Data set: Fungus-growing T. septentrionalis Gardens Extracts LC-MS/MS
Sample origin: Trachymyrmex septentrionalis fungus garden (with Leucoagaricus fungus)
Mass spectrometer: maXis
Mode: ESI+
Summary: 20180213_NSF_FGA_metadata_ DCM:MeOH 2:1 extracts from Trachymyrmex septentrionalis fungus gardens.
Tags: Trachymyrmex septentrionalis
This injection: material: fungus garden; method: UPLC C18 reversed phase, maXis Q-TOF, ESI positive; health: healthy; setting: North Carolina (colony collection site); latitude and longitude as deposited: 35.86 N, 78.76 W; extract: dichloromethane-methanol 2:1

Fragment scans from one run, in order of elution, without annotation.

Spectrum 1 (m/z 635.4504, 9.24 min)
Intense, 33-100% | 635.4455,633.4393,501.2869
Moderate, 8-33% | 523.3384,521.3239,495.4211
Faint, 0-8% | 197.0744,197.1789,579.3893,465.2417,501.1859,578.3481,137.1442,633.3193,633.6089,467.2672,347.1841,135.1115

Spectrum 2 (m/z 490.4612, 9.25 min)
Intense, 33-100% | 284.2982,420.4233
Moderate, 8-33% | 182.1920,285.3009,252.2296,421.4268,364.3644,490.4655
Faint, 0-8% | 183.1952,365.3617,109.1024,234.2256,422.4325,95.0872,364.3304,137.1309

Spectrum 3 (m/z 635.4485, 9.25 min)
Intense, 33-100% | 635.4557,633.4330
Moderate, 8-33% | 501.2703,521.3192,523.3380,524.3423,411.2070,409.1769,391.2799,522.3209,109.1128,495.4533
Faint, 0-8% | 267.0414,375.1431,234.1263,632.4395,207.1272,410.1893

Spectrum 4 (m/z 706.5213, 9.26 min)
Intense, 33-100% | 563.5091,706.5192,579.3644,453.2198,246.1520,217.1083,290.1413,327.0785,438.2784,580.3593,454.2165
Moderate, 8-33% | 392.2879,565.4952,564.4974,244.1347,318.1279,336.1510,109.1045

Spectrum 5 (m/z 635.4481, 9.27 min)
Intense, 33-100% | 633.4320,635.4515,521.3110
Moderate, 8-33% | 523.3314,495.4405,522.3085,524.3228,501.2686,411.2057,633.5245,115.0819,197.0761,522.3394,235.1698
Faint, 0-8% | 222.1397,153.0679,466.2766,109.1035

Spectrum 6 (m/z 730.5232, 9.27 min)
Intense, 33-100% | 730.5278
Moderate, 8-33% | 728.4933,591.5339,618.4020,368.3867
Faint, 0-8% | 619.4015,200.0934,147.0486,241.0872,221.0864,592.5280,340.2147,293.1684,309.1546,358.2290,727.4767,589.5149,197.0681

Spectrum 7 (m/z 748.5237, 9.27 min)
Intense, 33-100% | 748.5237,688.5156
Moderate, 8-33% | 605.5473,666.5303,689.5209,195.0068,636.4090,164.0053,667.5386,228.0960,576.4026,554.3883
Faint, 0-8% | 341.2061,690.5200,603.5337,576.3621,218.1019,442.2727

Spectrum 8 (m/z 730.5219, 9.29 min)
Intense, 33-100% | 730.5250
Moderate, 8-33% | 728.4788,727.4833,591.5286,618.3860,237.0712,589.5173
Faint, 0-8% | 195.0048,228.0845,239.0917,340.2132,309.1447,619.3889,667.5386,432.1912,241.0874,293.1744,590.5096

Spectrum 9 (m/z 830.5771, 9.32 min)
Intense, 33-100% | 770.5459,334.1657,828.5532,771.5577,827.5936,332.1504,718.4315
Moderate, 8-33% | 242.9151,306.1745,388.2124,768.5267,658.4363,293.0984,288.1579,316.1498,295.1139,336.1710,436.3687

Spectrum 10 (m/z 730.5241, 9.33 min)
Intense, 33-100% | 294.1321,728.4982,477.3217,727.4910,239.0941,391.2794
Moderate, 8-33% | 159.0489,107.0834,589.5165,591.5338,478.3326,209.0968,239.2310,147.1118,478.2951,555.4255,484.3818,616.3906

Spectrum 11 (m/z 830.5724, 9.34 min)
Intense, 33-100% | 830.5777
Moderate, 8-33% | 770.5613,828.5784,352.1792,334.1735
Faint, 0-8% | 306.1732,658.4246,828.5388,295.1227,768.5302,771.5797,316.1523,260.1692,716.4233,717.4896,207.1376,477.3236,711.5307

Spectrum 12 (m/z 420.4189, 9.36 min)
Intense, 33-100% | 420.4220
Moderate, 8-33% | 167.9899,114.0993,125.1430,156.1372,312.3627,116.1032,173.0769,133.1007,358.2122,205.2011,321.3145,153.1315,280.2713,226.2213,322.3306,107.0826,109.1021

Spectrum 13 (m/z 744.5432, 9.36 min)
Intense, 33-100% | 744.5423,742.4971,741.4948
Moderate, 8-33% | 195.0063,632.4007,109.0996,603.5643,164.0152,605.5131,294.2850,520.2830,603.5050,408.1604,234.1527,334.1636,460.2851,197.0812,133.0920

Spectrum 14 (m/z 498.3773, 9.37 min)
Intense, 33-100% | 207.1185,137.0421,129.0763
Moderate, 8-33% | 241.1046,105.0407,208.1126,129.0451,138.0515,130.0649,213.1745,496.4651,223.1146,390.2804,129.0207,109.1049,189.0199,215.0145,496.5147

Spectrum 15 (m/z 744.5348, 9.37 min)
Intense, 33-100% | 744.5417,741.5089,742.4897,632.4144
Moderate, 8-33% | 194.9992,461.2924,294.2755,603.5460,221.0763,197.0689,308.1661,332.1433,217.1139,688.5040,309.1594,291.1804,603.5126,290.1851

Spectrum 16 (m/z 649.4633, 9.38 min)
Intense, 33-100% | 649.4634
Moderate, 8-33% | 647.4455,537.3387,535.3143,509.4413,425.2188
Faint, 0-8% | 213.0736,294.1368,549.4784,286.1444,350.1644,167.0737,211.0628,538.3373,119.0885,322.1911,191.1420,423.1922

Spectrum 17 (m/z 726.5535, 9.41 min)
Intense, 33-100% | 424.2639,210.0780,382.2159,554.4011,666.5187,667.5379,583.4624,308.1460,250.1526
Moderate, 8-33% | 567.3117,294.1264,584.4744,668.5410,293.1705,322.1985,350.1941,442.2710,425.2673

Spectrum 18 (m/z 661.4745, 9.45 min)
Intense, 33-100% | 661.4810,477.3195,308.1505,563.5151,521.4685,135.1184
Moderate, 8-33% | 563.3989,151.1426,311.2717,95.0785,109.1006,246.1409,659.5006,402.2550,197.0840,251.2349,149.1352,247.2392

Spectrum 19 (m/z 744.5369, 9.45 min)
Intense, 33-100% | 744.5400
Moderate, 8-33% | 741.5133,742.5189,684.5260,308.1506,572.3868,632.4147
Faint, 0-8% | 195.0047,685.5287,262.1440,603.5259,234.1552,244.1444,686.5338,460.2751,573.4077,306.1353,489.3464

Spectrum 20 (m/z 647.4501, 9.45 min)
Intense, 33-100% | 211.0608,509.4587,535.3131,475.2957,363.1775,587.4175
Moderate, 8-33% | 213.0820,423.1976,193.0528,474.2801,213.0647,589.4589,303.1507,536.3337,167.0642,536.2969,537.3340,476.3123

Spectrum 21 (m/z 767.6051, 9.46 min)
Intense, 33-100% | 308.1544,720.5257
Moderate, 8-33% | 721.5205,290.1356,309.1530,705.4997,719.5120,418.2622,535.3664,439.2416,308.0659,503.0247,124.0652,550.4169,295.1580,501.4211,579.3569,681.9294

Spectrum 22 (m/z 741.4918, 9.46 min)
Intense, 33-100% | 741.4951,684.5230,308.1509
Moderate, 8-33% | 632.4210,572.3832,262.1443,309.1518,739.5684,244.1366,460.2691,419.2419,290.1356,306.1218,251.0950,570.3832,603.5340,738.4506,458.2522

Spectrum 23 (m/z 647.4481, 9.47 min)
Intense, 33-100% | 647.4432,509.4570,211.0627
Moderate, 8-33% | 587.4366,535.3121,213.0797,475.3041,363.1769,225.2232,589.4410,536.3380,95.0884,294.1428,137.1307,590.4465,121.0750,231.0838,190.1492

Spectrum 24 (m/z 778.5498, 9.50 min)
Intense, 33-100% | 719.5090,720.5142,593.3660
Moderate, 8-33% | 721.5156,579.3595,467.2246,741.4931,594.3849,327.0731,453.1984,719.4337
Faint, 0-8% | 221.0604,377.2195,580.3491,763.5170,775.4415,233.1721,195.0575

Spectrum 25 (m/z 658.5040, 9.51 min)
Intense, 33-100% | 656.4769,546.3736,544.3687
Moderate, 8-33% | 432.2338,434.2503,547.3880,545.3527,563.5114,433.2371,416.2394,322.1313
Faint, 0-8% | 320.1060,548.3645,521.4274,437.2241,546.5120,313.2710,225.0683

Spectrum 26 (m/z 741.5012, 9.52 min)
Intense, 33-100% | 741.5032,575.4258,739.5679
Moderate, 8-33% | 739.4993,738.4741,576.4297,632.4214,684.5189,391.2765,194.9883,577.4269,259.1989,572.3912,737.4825,633.4360,739.4233,244.1297,272.1295

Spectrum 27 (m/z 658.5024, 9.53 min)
Intense, 33-100% | 658.5029,656.4886
Moderate, 8-33% | 546.3792,544.3618,547.3819,432.2361,545.3682
Faint, 0-8% | 434.2582,563.5074,388.2470,320.1123,433.2447,416.2343,370.2311,313.3412,302.0984,434.3043,258.1162

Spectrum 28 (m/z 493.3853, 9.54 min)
Intense, 33-100% | 381.2575,493.3788
Moderate, 8-33% | 382.2603,269.1325,383.2663
Faint, 0-8% | 336.8049,381.3399,270.1410,312.7901,151.1149,172.8509,229.7977,316.8010,407.8106,408.7834,318.7946,435.3470,278.8692

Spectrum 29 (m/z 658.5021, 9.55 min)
Intense, 33-100% | 546.3661,434.2484,434.2256
Moderate, 8-33% | 547.3675,546.2913,547.4166,435.2391,656.4661,322.1246,656.5342,521.4505,548.3514,416.2095,544.3438,304.1092,305.0930
Faint, 0-8% | 656.4265,435.2896

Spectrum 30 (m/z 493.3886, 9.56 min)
Intense, 33-100% | 493.3918,381.2559,269.1362
Moderate, 8-33% | 382.2532,223.1336,248.1219,383.2477
Faint, 0-8% | 161.1389,184.8930,137.1366,409.2578,318.8022,381.1906,490.4917,434.2282,187.1445,97.0461,363.1928
